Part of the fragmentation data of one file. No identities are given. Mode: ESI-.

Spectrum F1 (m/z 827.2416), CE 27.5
* 85.028 -> 161
* 87.008 -> 106
* 93.033 -> 351
* 173.045 -> 134
* 191.056 -> 1000
* 227.071 -> 599
* 255.102 -> 111
* 281.083 -> 98
* 679.188 -> 140
* 827.241 -> 388

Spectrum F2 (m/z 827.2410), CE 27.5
* 85.028 -> 84
* 93.033 -> 45
* 135.044 -> 52
* 161.023 -> 78
* 179.034 -> 38
* 191.055 -> 1000
* 227.071 -> 34
* 353.087 -> 53
* 679.188 -> 50
* 827.240 -> 65

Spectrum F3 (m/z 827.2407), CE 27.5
* 85.028 -> 94
* 93.033 -> 98
* 135.044 -> 57
* 161.024 -> 70
* 179.034 -> 43
* 191.055 -> 1000
* 227.071 -> 128
* 353.088 -> 55
* 679.188 -> 93
* 827.240 -> 193

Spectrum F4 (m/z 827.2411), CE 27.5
* 71.012 -> 63
* 85.028 -> 129
* 93.033 -> 220
* 161.024 -> 73
* 173.045 -> 93
* 191.055 -> 1000
* 227.071 -> 128
* 281.083 -> 75
* 679.192 -> 65
* 827.240 -> 268

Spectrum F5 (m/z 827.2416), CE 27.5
* 85.028 -> 172
* 87.008 -> 140
* 93.033 -> 442
* 173.045 -> 234
* 191.056 -> 1000
* 227.071 -> 365
* 255.103 -> 232
* 281.082 -> 174
* 679.189 -> 178
* 827.241 -> 406

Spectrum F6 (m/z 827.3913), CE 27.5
* 60.992 -> 175
* 61.987 -> 20
* 88.003 -> 35
* 88.987 -> 1000
* 89.023 -> 107
* 209.118 -> 42

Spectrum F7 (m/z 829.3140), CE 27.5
* 71.013 -> 41
* 75.007 -> 226
* 89.023 -> 64
* 119.049 -> 247
* 129.018 -> 46
* 147.029 -> 46
* 149.045 -> 241
* 163.039 -> 362
* 165.040 -> 1000
* 311.077 -> 396

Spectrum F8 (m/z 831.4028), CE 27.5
* 59.013 -> 193
* 71.013 -> 192
* 89.023 -> 139
* 101.023 -> 122
* 195.139 -> 80
* 209.118 -> 1000
* 223.134 -> 652
* 227.129 -> 155
* 397.135 -> 352
* 415.145 -> 99

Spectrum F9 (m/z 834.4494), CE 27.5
* 61.987 -> 1000

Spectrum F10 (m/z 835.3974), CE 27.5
* 59.013 -> 110
* 71.013 -> 87
* 83.049 -> 59
* 89.023 -> 74
* 101.023 -> 65
* 209.118 -> 1000
* 210.121 -> 55
* 227.128 -> 161
* 397.135 -> 195
* 415.146 -> 57

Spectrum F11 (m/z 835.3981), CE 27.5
* 59.013 -> 92
* 71.013 -> 78
* 83.049 -> 50
* 89.023 -> 69
* 101.023 -> 54
* 209.118 -> 1000
* 210.121 -> 69
* 227.129 -> 162
* 397.135 -> 191
* 415.146 -> 56

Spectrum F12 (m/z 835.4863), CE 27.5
* 61.987 -> 1000
* 111.080 -> 126
* 197.118 -> 578
* 209.118 -> 182
* 253.093 -> 231
* 263.202 -> 108
* 289.181 -> 543
* 291.197 -> 178
* 307.192 -> 567
* 309.207 -> 671

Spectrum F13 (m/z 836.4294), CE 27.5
* 61.987 -> 1000

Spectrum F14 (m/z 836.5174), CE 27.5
* 61.987 -> 1000

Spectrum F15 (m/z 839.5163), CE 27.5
* 71.013 -> 71
* 171.102 -> 130
* 195.138 -> 71
* 211.134 -> 143
* 229.144 -> 97
* 253.093 -> 331
* 293.212 -> 1000
* 294.216 -> 91
* 327.218 -> 680
* 328.221 -> 74

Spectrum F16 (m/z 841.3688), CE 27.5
* 73.028 -> 36
* 99.925 -> 91
* 116.927 -> 1000
* 117.018 -> 62
* 117.928 -> 53

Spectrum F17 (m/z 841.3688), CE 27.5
* 73.028 -> 36
* 99.925 -> 91
* 116.927 -> 1000
* 117.018 -> 62
* 117.928 -> 53

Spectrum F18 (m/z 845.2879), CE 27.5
* 119.049 -> 45
* 125.023 -> 62
* 145.029 -> 75
* 163.039 -> 58
* 165.091 -> 220
* 205.050 -> 40
* 209.081 -> 1000
* 210.085 -> 54
* 265.072 -> 60
* 371.135 -> 125

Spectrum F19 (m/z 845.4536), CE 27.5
* 59.012 -> 58
* 61.987 -> 883
* 88.987 -> 143
* 163.112 -> 86
* 209.118 -> 1000
* 210.121 -> 50
* 227.129 -> 126
* 253.094 -> 78
* 289.181 -> 280
* 307.192 -> 205

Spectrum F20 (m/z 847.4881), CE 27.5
* 71.013 -> 98
* 78.985 -> 75
* 79.956 -> 183
* 80.964 -> 1000
* 94.980 -> 219
* 148.991 -> 82
* 152.985 -> 79
* 164.986 -> 142
* 225.007 -> 235
* 847.488 -> 757

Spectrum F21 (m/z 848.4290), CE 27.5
* 61.987 -> 1000
* 93.033 -> 24
* 173.045 -> 36

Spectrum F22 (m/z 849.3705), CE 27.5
* 149.023 -> 315
* 150.031 -> 906
* 151.076 -> 512
* 165.055 -> 1000
* 195.066 -> 777
* 204.115 -> 365
* 219.139 -> 504
* 263.129 -> 448
* 537.213 -> 784
* 585.235 -> 628

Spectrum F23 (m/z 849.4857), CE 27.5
* 59.013 -> 168
* 71.013 -> 138
* 89.023 -> 116
* 101.023 -> 110
* 151.112 -> 101
* 169.123 -> 373
* 213.113 -> 59
* 255.233 -> 484
* 397.136 -> 47
* 849.486 -> 1000

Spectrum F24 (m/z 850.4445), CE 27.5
* 61.987 -> 1000

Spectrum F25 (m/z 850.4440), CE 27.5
* 61.987 -> 1000

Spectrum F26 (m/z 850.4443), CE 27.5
* 61.987 -> 1000

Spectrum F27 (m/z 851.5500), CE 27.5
* 73.028 -> 208
* 83.049 -> 95
* 93.033 -> 638
* 99.008 -> 72
* 99.044 -> 73
* 111.044 -> 230
* 137.023 -> 173
* 155.034 -> 116
* 173.045 -> 1000
* 677.497 -> 178

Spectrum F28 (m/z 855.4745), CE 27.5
* 71.013 -> 162
* 89.023 -> 136
* 101.023 -> 107
* 113.023 -> 75
* 169.122 -> 71
* 197.118 -> 1000
* 277.217 -> 511
* 379.125 -> 81
* 397.135 -> 368
* 415.146 -> 75

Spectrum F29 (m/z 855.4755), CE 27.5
* 71.013 -> 169
* 89.023 -> 158
* 101.023 -> 127
* 113.023 -> 70
* 125.024 -> 68
* 197.118 -> 1000
* 277.217 -> 557
* 379.125 -> 86
* 397.135 -> 384
* 415.146 -> 79

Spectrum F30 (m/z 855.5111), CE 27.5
* 61.987 -> 106
* 111.080 -> 108
* 171.102 -> 234
* 197.118 -> 519
* 211.134 -> 234
* 229.144 -> 143
* 253.093 -> 370
* 291.197 -> 207
* 309.207 -> 919
* 327.218 -> 1000

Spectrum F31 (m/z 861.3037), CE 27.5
* 85.028 -> 58
* 93.033 -> 34
* 127.039 -> 20
* 191.055 -> 1000
* 192.059 -> 34
* 337.093 -> 262
* 338.096 -> 23

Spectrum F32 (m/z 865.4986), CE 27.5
* 61.987 -> 327
* 78.985 -> 106
* 79.956 -> 209
* 80.964 -> 959
* 94.980 -> 223
* 148.991 -> 98
* 152.986 -> 109
* 164.985 -> 156
* 225.007 -> 274
* 865.498 -> 1000

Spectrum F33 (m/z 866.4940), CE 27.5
* 61.987 -> 1000
* 80.964 -> 75
* 225.007 -> 24
* 866.502 -> 133

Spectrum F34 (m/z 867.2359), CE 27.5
* 123.044 -> 101
* 167.034 -> 317
* 227.035 -> 280
* 255.030 -> 402
* 273.077 -> 481
* 284.033 -> 536
* 285.040 -> 522
* 431.098 -> 1000
* 432.102 -> 93
* 435.130 -> 62

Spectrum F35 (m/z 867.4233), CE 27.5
* 71.013 -> 90
* 83.049 -> 52
* 89.023 -> 84
* 101.023 -> 52
* 163.112 -> 42
* 209.118 -> 1000
* 210.121 -> 56
* 227.128 -> 156
* 397.135 -> 214
* 415.146 -> 64

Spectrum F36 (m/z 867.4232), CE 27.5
* 71.013 -> 76
* 83.049 -> 64
* 89.023 -> 77
* 101.023 -> 62
* 163.112 -> 44
* 209.118 -> 1000
* 210.121 -> 55
* 227.128 -> 164
* 397.135 -> 194
* 415.146 -> 60

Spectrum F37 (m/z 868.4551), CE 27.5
* 61.987 -> 1000

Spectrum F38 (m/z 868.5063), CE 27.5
* 61.987 -> 1000

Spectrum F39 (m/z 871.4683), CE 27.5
* 71.013 -> 173
* 89.023 -> 123
* 101.023 -> 111
* 113.023 -> 48
* 151.112 -> 113
* 169.123 -> 670
* 213.113 -> 110
* 277.218 -> 187
* 397.137 -> 41
* 871.470 -> 1000

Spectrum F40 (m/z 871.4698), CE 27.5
* 71.013 -> 157
* 89.023 -> 143
* 101.023 -> 96
* 113.023 -> 59
* 151.112 -> 121
* 169.123 -> 415
* 213.113 -> 71
* 277.217 -> 352
* 397.135 -> 61
* 871.470 -> 1000

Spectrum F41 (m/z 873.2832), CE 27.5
* 227.035 -> 319
* 255.030 -> 397
* 256.035 -> 65
* 284.033 -> 470
* 285.039 -> 123
* 447.094 -> 1000
* 448.097 -> 99

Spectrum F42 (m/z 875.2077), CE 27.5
* 79.956 -> 166
* 95.951 -> 123
* 96.959 -> 466
* 110.975 -> 59
* 136.990 -> 26
* 167.001 -> 234
* 191.055 -> 53
* 426.099 -> 31
* 441.122 -> 1000
* 442.126 -> 92

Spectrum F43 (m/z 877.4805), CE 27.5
* 69.033 -> 42
* 71.013 -> 146
* 89.023 -> 90
* 101.023 -> 93
* 161.096 -> 38
* 179.107 -> 64
* 197.118 -> 360
* 255.233 -> 487
* 256.236 -> 44
* 877.480 -> 1000

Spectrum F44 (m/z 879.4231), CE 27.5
* 61.987 -> 171
* 73.028 -> 189
* 83.049 -> 99
* 93.033 -> 545
* 111.044 -> 156
* 137.023 -> 136
* 155.034 -> 77
* 173.045 -> 516
* 209.118 -> 1000
* 227.128 -> 173

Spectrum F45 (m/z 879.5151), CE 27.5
* 71.012 -> 98
* 78.985 -> 78
* 79.956 -> 168
* 80.964 -> 884
* 94.980 -> 212
* 134.975 -> 67
* 148.990 -> 71
* 164.986 -> 140
* 225.007 -> 231
* 879.513 -> 1000

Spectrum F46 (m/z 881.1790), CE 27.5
* 151.003 -> 57
* 227.035 -> 60
* 243.030 -> 67
* 255.030 -> 242
* 271.025 -> 422
* 300.028 -> 853
* 301.034 -> 221
* 433.078 -> 1000
* 434.081 -> 122
* 447.093 -> 66

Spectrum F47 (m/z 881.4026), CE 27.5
* 71.013 -> 184
* 75.007 -> 173
* 115.003 -> 144
* 171.102 -> 144
* 175.024 -> 227
* 197.118 -> 651
* 209.118 -> 1000
* 731.349 -> 236
* 849.377 -> 759
* 881.403 -> 356

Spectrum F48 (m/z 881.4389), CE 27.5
* 61.987 -> 183
* 71.013 -> 163
* 89.023 -> 139
* 101.023 -> 116
* 209.118 -> 1000
* 227.129 -> 120
* 273.171 -> 996
* 274.174 -> 75
* 397.135 -> 347
* 415.146 -> 100

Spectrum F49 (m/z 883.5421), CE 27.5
* 61.987 -> 1000
* 71.013 -> 42
* 126.903 -> 35
* 171.102 -> 40
* 211.134 -> 46
* 235.082 -> 70
* 253.092 -> 77
* 277.217 -> 369
* 309.208 -> 43
* 327.217 -> 237

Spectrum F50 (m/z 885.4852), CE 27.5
* 61.987 -> 404
* 71.013 -> 239
* 89.023 -> 193
* 101.023 -> 187
* 183.138 -> 436
* 209.118 -> 321
* 227.130 -> 102
* 277.217 -> 586
* 397.135 -> 222
* 885.484 -> 1000

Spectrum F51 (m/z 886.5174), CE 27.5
* 61.987 -> 1000

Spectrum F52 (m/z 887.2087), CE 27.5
* 79.956 -> 125
* 269.082 -> 182
* 299.092 -> 109
* 311.093 -> 163
* 314.116 -> 203
* 326.116 -> 119
* 329.139 -> 412
* 341.139 -> 142
* 439.107 -> 1000
* 440.110 -> 108

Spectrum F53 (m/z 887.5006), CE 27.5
* 71.013 -> 163
* 89.023 -> 128
* 101.023 -> 123
* 116.927 -> 81
* 209.118 -> 1000
* 227.128 -> 116
* 279.233 -> 575
* 379.125 -> 75
* 397.135 -> 340
* 415.146 -> 89

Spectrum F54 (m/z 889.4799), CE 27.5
* 71.013 -> 154
* 89.023 -> 114
* 101.023 -> 118
* 113.023 -> 76
* 125.023 -> 78
* 171.102 -> 1000
* 277.217 -> 528
* 379.125 -> 158
* 397.135 -> 449
* 415.146 -> 98

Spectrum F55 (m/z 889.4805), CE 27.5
* 71.013 -> 175
* 89.023 -> 151
* 101.023 -> 122
* 113.023 -> 76
* 125.023 -> 78
* 171.102 -> 1000
* 277.217 -> 708
* 379.124 -> 155
* 397.135 -> 457
* 415.144 -> 81

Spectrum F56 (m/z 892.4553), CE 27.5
* 71.013 -> 329
* 171.102 -> 1000
* 172.105 -> 555
* 199.134 -> 217
* 277.215 -> 422
* 278.221 -> 431
* 397.133 -> 328
* 399.141 -> 286
* 599.026 -> 216
* 661.408 -> 217

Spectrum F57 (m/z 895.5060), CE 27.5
* 111.081 -> 139
* 197.118 -> 812
* 209.118 -> 243
* 211.133 -> 144
* 245.191 -> 165
* 253.093 -> 355
* 289.181 -> 874
* 291.197 -> 322
* 307.191 -> 749
* 309.207 -> 1000

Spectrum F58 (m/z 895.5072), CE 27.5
* 111.081 -> 148
* 197.118 -> 889
* 209.119 -> 229
* 211.133 -> 143
* 245.191 -> 149
* 253.093 -> 322
* 289.181 -> 846
* 291.197 -> 263
* 307.192 -> 875
* 309.207 -> 1000

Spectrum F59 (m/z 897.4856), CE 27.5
* 73.028 -> 265
* 83.049 -> 124
* 93.033 -> 834
* 99.044 -> 105
* 111.044 -> 288
* 137.023 -> 190
* 155.034 -> 138
* 173.045 -> 1000
* 209.118 -> 491
* 277.217 -> 287

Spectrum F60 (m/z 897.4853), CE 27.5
* 73.028 -> 240
* 83.049 -> 118
* 93.033 -> 750
* 99.044 -> 91
* 111.044 -> 242
* 137.023 -> 193
* 155.034 -> 127
* 173.045 -> 1000
* 209.118 -> 289
* 277.217 -> 407

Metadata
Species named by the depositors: Kadsura longipedunculata
MS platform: Q Exactive
Title: Reference metabolome of Kadsura longipedunculata, several tissues, redundant spectra removed
